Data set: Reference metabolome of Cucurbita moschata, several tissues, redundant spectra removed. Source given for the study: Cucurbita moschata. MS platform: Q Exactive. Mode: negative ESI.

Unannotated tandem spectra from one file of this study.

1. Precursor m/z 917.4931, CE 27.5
m/z          intensity
=========================
279.2328     1000
447.2516     384
78.9578      97
280.2361     70
483.2728     48
110.9840     41

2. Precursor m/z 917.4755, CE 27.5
m/z          intensity
=========================
209.1177     1000
309.2072     680
397.1351     393
197.1177     247
291.1968     218
71.0126      190
227.1284     147
415.1456     145
101.0232     132
89.0231      131
293.2122     99
113.0233     84
171.1019     67
83.0490      66
125.0234     63
111.0805     61
163.1121     60
211.1334     59
235.0820     54
85.0283      53
165.1276     52
97.0282      50
179.0554     46
310.2111     46
210.1212     45
225.1130     45
161.0447     40
917.4667     40

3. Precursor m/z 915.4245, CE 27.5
m/z          intensity
=========================
463.0881     1000
300.0272     483
271.0247     417
243.0295     93
301.0342     91
464.0907     70
226.0266     42
255.0295     40

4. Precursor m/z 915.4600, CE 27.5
m/z          intensity
=========================
209.1177     1000
915.4588     631
197.1177     340
307.1915     327
289.1809     305
397.1350     271
71.0125      259
89.0231      173
101.0233     163
227.1283     145
415.1455     109
113.0233     100
163.1119     80
245.1904     67
85.0283      65
293.2126     65
87.0075      64
83.0490      61
225.1127     59
125.0233     52
97.0284      50
207.1020     46
210.1211     46
179.0554     43
235.0813     42
73.0282      41
313.0355     41

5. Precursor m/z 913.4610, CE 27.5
m/z          intensity
=========================
277.2172     1000
445.2359     417
295.2276     110
78.9577      97
278.2206     59
110.9841     57

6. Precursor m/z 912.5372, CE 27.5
m/z          intensity
=========================
152.9949     1000
78.9578      576
433.2359     372
281.2486     293
478.2938     274
96.9684      64
171.0056     42

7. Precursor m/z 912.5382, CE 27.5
m/z          intensity
=========================
152.9949     1000
78.9578      684
433.2359     443
281.2487     308
478.2942     268
96.9684      51

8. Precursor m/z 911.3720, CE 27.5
m/z          intensity
=========================
190.0502     1000
120.0808     923
122.0601     921
152.0708     782
517.1827     729
226.1233     655
108.0807     582
911.3720     499
355.1296     456
311.1400     314
93.0334      282
337.1192     226
705.3299     221
158.0237     213
287.1401     204
255.1499     143
164.0707     127
393.1823     126
599.2875     115
570.2598     110
106.0651     108
136.0757     89
270.1136     89
567.2608     86
625.2673     82
749.3203     82
210.0916     80
445.2000     79
773.3032     79
279.1138     68
176.0343     63
518.1843     63
593.2405     57
107.0366     51
130.0287     48
202.0500     48

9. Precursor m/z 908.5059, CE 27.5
m/z          intensity
=========================
152.9949     1000
78.9578      611
279.2329     384
431.2200     353
476.2784     181
96.9684      61

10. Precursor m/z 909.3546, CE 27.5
m/z          intensity
=========================
325.1840     1000
183.0113     162
197.0270     124
326.1875     82

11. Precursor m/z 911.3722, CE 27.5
m/z          intensity
=========================
517.1826     1000
120.0808     686
122.0601     667
190.0503     572
226.1234     490
337.1194     489
911.3729     426
93.0334      178
96.9589      167
134.0602     167
773.3045     165
287.1403     148
805.3305     135
158.0239     126
71.0126      123
152.0709     110
89.0232      102
255.1502     101
518.1859     95
309.0879     93
776.3036     92
164.0709     79
101.0233     75
305.0931     73
270.1137     69
192.0661     65
210.0915     62
393.1815     59
136.0759     57
113.0234     49
277.0980     46
119.0338     45
176.0343     44
107.0365     43

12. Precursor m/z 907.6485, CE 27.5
m/z          intensity
=========================
229.1440     1000
677.4966     344
211.1334     78
678.4996     57
230.1474     46

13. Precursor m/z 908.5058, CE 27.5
m/z          intensity
=========================
152.9949     1000
78.9578      770
431.2202     486
279.2328     349
476.2782     282
96.9683      60

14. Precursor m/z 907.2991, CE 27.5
m/z          intensity
=========================
519.1618     1000
551.1882     660
389.1351     449
313.1194     434
132.0444     409
168.0658     396
357.1089     283
533.1771     231
124.0758     216
311.1038     209
94.0649      200
269.1293     193
190.0500     190
237.1029     179
339.0985     132
520.1650     115
552.1931     89
295.1091     83
176.0344     82
371.1247     70
106.0651     66
475.1707     64
71.0124      62
180.0666     62
289.1201     61
267.1134     59
189.0425     58
355.1294     56
108.0443     52
239.1189     43
182.0811     42
101.0232     41

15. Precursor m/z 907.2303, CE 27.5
m/z          intensity
=========================
863.2397     1000
769.1980     949
418.0689     727
389.0666     665
512.1107     650
419.0760     496
297.0401     242
269.0453     231
864.2447     218
417.0613     202
390.0731     196
770.2021     192
85.0283      172
373.0718     155
93.0334      154
239.0341     147
317.0814     135
191.0189     131
513.1154     124
241.0501     119
281.0452     117
361.0719     114
96.9588      108
391.0823     92
225.0553     78
256.0367     75
209.0293     68
253.0501     68
362.0771     67
284.0316     64
375.0484     63
345.0754     54
296.0320     53
363.0868     53
189.0550     51
283.0247     48

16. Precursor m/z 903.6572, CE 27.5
m/z          intensity
=========================
297.2435     1000
279.2330     192
152.9950     133
78.9578      132
155.1069     120
298.2468     63
433.2361     57
295.2275     41

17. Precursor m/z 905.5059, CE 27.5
m/z          intensity
=========================
367.2306     1000
197.0268     134
96.9586      131
281.2484     96
71.0125      89
405.2240     85
256.2331     75
80.9637      73
171.1016     70
368.2384     67

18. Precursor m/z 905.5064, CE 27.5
m/z          intensity
=========================
96.9589      1000
98.9547      347
99.0075      92
98.9627      51
98.0234      45
115.9199     41
79.9558      40

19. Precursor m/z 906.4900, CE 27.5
m/z          intensity
=========================
152.9949     1000
78.9578      663
431.2203     289
474.2636     222
277.2173     196
96.9684      68
171.0057     42

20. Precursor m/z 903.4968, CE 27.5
m/z          intensity
=========================
209.1176     1000
201.1125     810
277.2172     761
397.1351     653
71.0125      334
80.9639      234
101.0233     213
89.0232      197
415.1453     170
227.1288     140
113.0234     116
379.1261     93
125.0231     79
87.0075      78
85.0282      74
235.0826     74
278.2203     73
119.0340     68
79.9561      62
94.9797      61
179.0555     61
171.1017     60
225.0076     58
97.0283      49
73.0281      47
210.1212     46
311.1687     46
675.3622     46
325.1838     43
398.1393     43
143.0340     42
161.0445     42
225.1125     41
82.9597      40

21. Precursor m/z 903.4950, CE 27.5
m/z          intensity
=========================
209.1176     1000
201.1125     763
277.2171     586
397.1351     484
71.0125      274
80.9639      243
101.0232     209
89.0231      162
415.1447     143
227.1294     98
125.0233     94
293.2119     94
113.0233     93
379.1228     86
278.2208     82
79.9560      80
85.0282      74
171.1015     72
225.1124     68
235.0815     67
225.0079     66
94.9795      65
179.0552     63
83.0489      59
87.0076      59
82.9597      58
609.4030     57
127.1117     48
210.1206     48
119.0339     46
311.1685     46
398.1375     46
73.0282      44
161.0446     43

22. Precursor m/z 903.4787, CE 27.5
m/z          intensity
=========================
903.4778     1000
80.9639      621
79.9560      297
225.0069     209
94.9795      153
164.9853     94
71.0125      85
152.9856     58
78.9845      57
148.9905     56
116.9274     52
134.9748     50
209.1181     46
295.2269     46
122.9747     45
283.0493     44
96.9588      38
206.9964     38
101.0232     35
125.0232     34
291.1963     33
171.1015     31
85.0282      29
87.0076      29
397.1351     27

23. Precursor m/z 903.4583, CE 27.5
m/z          intensity
=========================
903.4597     1000
185.1175     499
293.2124     219
71.0125      177
89.0231      127
101.0233     125
397.1343     113
96.9588      108
169.1227     104
227.1281     90
209.1175     69
197.1178     68
294.2162     66
309.2075     66
113.0233     59
85.0282      57
195.1388     55
171.1016     44
295.2233     44
87.0073      43
199.1329     42
415.1458     36
125.0229     35
398.1408     33
75.0073      32
167.1063     32
291.1942     30
228.1322     28
97.0281      27
125.0958     27
235.0824     27
83.0123      26
116.9270     26
119.0338     26
72.9917      25
73.0283      25

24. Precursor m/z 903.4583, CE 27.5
m/z          intensity
=========================
903.4597     1000
185.1175     499
293.2124     219
71.0125      177
89.0231      127
101.0233     125
397.1343     113
96.9588      108
169.1227     104
227.1281     90
209.1175     69
197.1178     68
294.2162     66
309.2075     66
113.0233     59
85.0282      57
195.1388     55
171.1016     44
295.2233     44
87.0073      43
199.1329     42
415.1458     36
125.0229     35
398.1408     33
75.0073      32
167.1063     32
291.1942     30
228.1322     28
97.0281      27
125.0958     27
235.0824     27
83.0123      26
116.9270     26
119.0338     26
72.9917      25
73.0283      25

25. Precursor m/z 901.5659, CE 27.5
m/z          intensity
=========================
152.9949     1000
78.9578      667
409.2359     535
96.9685      62

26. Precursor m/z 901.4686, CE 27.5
m/z          intensity
=========================
80.9639      1000
901.4622     955
277.2172     778
171.1018     700
397.1346     569
225.1128     506
71.0125      505
201.1126     322
225.0069     287
101.0232     280
89.0232      258
79.9561      247
94.9795      237
207.1017     180
85.0283      172
113.0232     166
164.9854     159
415.1449     156
87.0075      140
293.2117     137
125.0235     123
152.9851     101
73.0284      100
379.1236     98
97.0283      96
163.1118     95
148.9906     94
134.9747     90
235.0819     88
623.2606     77
278.2217     76
78.9847      75
96.9587      71
883.4649     70
161.0445     69
179.0553     67

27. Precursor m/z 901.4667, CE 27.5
m/z          intensity
=========================
901.4627     1000
80.9639      999
277.2168     597
171.1017     517
397.1350     464
225.1126     395
71.0125      332
225.0068     291
201.1125     236
101.0232     232
94.9796      211
79.9560      199
311.1683     180
164.9852     167
89.0232      163
207.1019     133
125.0234     128
85.0281      119
113.0233     110
415.1446     107
293.2120     101
87.0075      94
78.9846      86
152.9854     80
134.9746     79
379.1253     79
73.0281      75
148.9902     75
235.0819     67
179.0548     60
163.1120     59
97.0283      58
883.4609     58
243.1237     50
623.2557     49
143.0341     47

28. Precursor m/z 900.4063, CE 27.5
m/z          intensity
=========================
561.1932     1000
71.0127      850
78.9579      823
562.1972     618
560.1922     547
443.6757     531
559.1896     506
700.4458     479
471.5067     471
152.9957     454
101.0230     452
283.7841     422
139.9220     389
79.9725      354
185.8727     350

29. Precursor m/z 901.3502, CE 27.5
m/z          intensity
=========================
299.0196     1000
608.1382     731
271.0249     346
300.0263     241
96.9589      164
243.0295     122
301.0346     101
255.0298     91
463.0887     89
609.1409     86
151.0026     76
199.0392     67
227.0345     53
901.3457     49
209.1174     41

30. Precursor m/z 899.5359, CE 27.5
m/z          intensity
=========================
293.2125     1000
327.2173     670
80.9639      429
71.0124      301
253.0918     286
397.1350     275
171.1018     265
79.9561      240
207.1012     206
101.0231     187
89.0231      179
94.9795      171
209.1171     164
96.9590      162
211.1333     152
309.2055     150
225.1125     143
241.1071     135
85.0280      134
225.0067     120
109.0646     117
277.2175     116
223.0976     107
297.1521     103
113.0231     101
163.1119     99
311.1677     99
205.0855     98
78.9576      94
164.9847     88
415.1436     86
78.9848      83
881.4543     82
195.1017     81
125.0231     79
131.0809     76

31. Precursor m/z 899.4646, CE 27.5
m/z          intensity
=========================
225.1127     1000
899.4635     984
293.2122     930
207.1020     730
243.1235     394
623.2553     370
99.0075      267
71.0125      249
181.1227     232
397.1353     178
97.0283      148
209.1177     147
605.2440     146
163.1120     139
101.0232     126
89.0232      119
291.1970     106
195.1382     103
87.0074      92
125.0960     86
85.0283      85
113.0235     79
125.0231     78
294.2146     69
80.9640      67
226.1162     61
96.9590      58
223.1335     57
275.2013     57
199.1329     56
624.2586     51
109.0646     49
73.0281      47
415.1472     47
235.0826     44
208.1052     41

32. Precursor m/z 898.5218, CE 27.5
m/z          intensity
=========================
255.2327     1000
452.2782     790
277.2172     532
445.2361     310
78.9578      253
196.0374     95
453.2813     71
256.2360     61
140.0108     56

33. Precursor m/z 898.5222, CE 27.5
m/z          intensity
=========================
255.2327     1000
452.2782     461
277.2172     377
445.2356     188
78.9578      96
256.2367     48

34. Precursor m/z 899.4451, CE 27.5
m/z          intensity
=========================
80.9639      1000
899.4472     953
225.0070     254
311.1686     249
79.9560      231
94.9796      222
164.9853     153
71.0125      128
277.2174     102
152.9853     100
78.9845      90
134.9748     81
148.9903     74
325.1833     68
87.0074      56
106.9796     55
125.0232     51
101.0232     49
183.0113     48
312.1708     47
206.9959     45
78.9576      42

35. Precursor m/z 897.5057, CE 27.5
m/z          intensity
=========================
71.0125      1000
255.2327     805
171.1018     536
397.1350     458
75.0074      392
897.5028     384
80.9639      249
207.1019     229
101.0232     211
89.0231      198
201.1128     154
225.1127     130
199.0967     128
277.2174     128
113.0233     115
221.1181     113
415.1454     107
78.9577      105
125.0232     97
861.4835     87
85.0283      80
311.1687     79
256.2361     78
325.1831     69
97.0283      68
379.1246     65
79.9562      61
87.0077      59
119.0340     57
235.0817     57
109.0648     54
241.0114     53
163.1119     52
239.1284     52
835.4681     49
225.0070     46

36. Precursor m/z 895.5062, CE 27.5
m/z          intensity
=========================
309.2067     1000
289.1810     812
307.1917     674
197.1176     434
291.1972     386
253.0927     278
75.0075      220
209.1179     163
245.1913     158
311.1689     144
111.0803     104
211.1330     102
71.0124      85
263.2015     77
101.0233     75
191.1432     72
113.0234     65
171.1015     63
290.1848     62
309.1759     62
185.1166     53
163.1120     52
89.0232      50
308.1937     50
125.0965     47
207.1015     47
310.2105     47
325.1829     47
165.1276     45
183.0101     45
80.9640      42
96.9591      40
237.1136     40

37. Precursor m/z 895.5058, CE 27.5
m/z          intensity
=========================
309.2069     1000
289.1807     773
307.1916     757
197.1176     700
291.1967     310
253.0925     295
209.1178     211
245.1901     155
263.2011     134
111.0804     122
211.1337     115
71.0125      113
101.0229     107
163.1118     82
169.1227     70
310.2105     69
191.1431     66
543.2800     65
308.1952     64
80.9639      60
97.0648      60
235.0815     59
87.0075      54
125.0959     53
72.9919      50
89.0233      50
185.1180     49
165.1276     48
199.1333     48
181.1228     47
290.1842     47
237.1126     46
227.1284     44
113.0234     43
78.9576      41
207.1013     41

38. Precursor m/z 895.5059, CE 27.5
m/z          intensity
=========================
309.2069     1000
289.1809     958
307.1914     790
291.1966     582
253.0927     298
209.1180     233
245.1912     156
97.0282      106
197.1175     106
71.0125      86
191.1434     86
125.0963     85
163.1120     84
185.1171     81
165.1281     79
101.0233     68
137.0962     67
290.1848     66
310.2108     66
227.1286     62
292.2000     62
263.2020     61
89.0233      60
97.0647      59
237.1122     59
211.1338     55
235.0821     55
247.2061     50
308.1947     50
171.1022     49
80.9638      48
225.1131     48
207.1010     47
113.0234     44
85.0283      42
325.1848     41

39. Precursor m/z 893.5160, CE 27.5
m/z          intensity
=========================
483.2727     1000
255.2326     945
152.9949     344
78.9578      204
484.2754     91
256.2360     49

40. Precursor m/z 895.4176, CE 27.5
m/z          intensity
=========================
71.0125      1000
211.1335     543
207.1023     457
225.1125     372
397.1350     255
817.3868     208
89.0232      181
109.0646     170
101.0232     163
209.1178     161
163.1117     129
171.1021     115
415.1475     108
799.3794     102
201.1126     98
97.0282      95
85.0281      93
623.2546     92
113.0234     88
96.9588      86
227.1277     81
183.1382     67
605.2410     67
125.0233     65
181.1222     63
87.0077      59
143.0339     55
259.1334     50
119.0337     48
179.0555     47
818.3922     46
419.2455     43
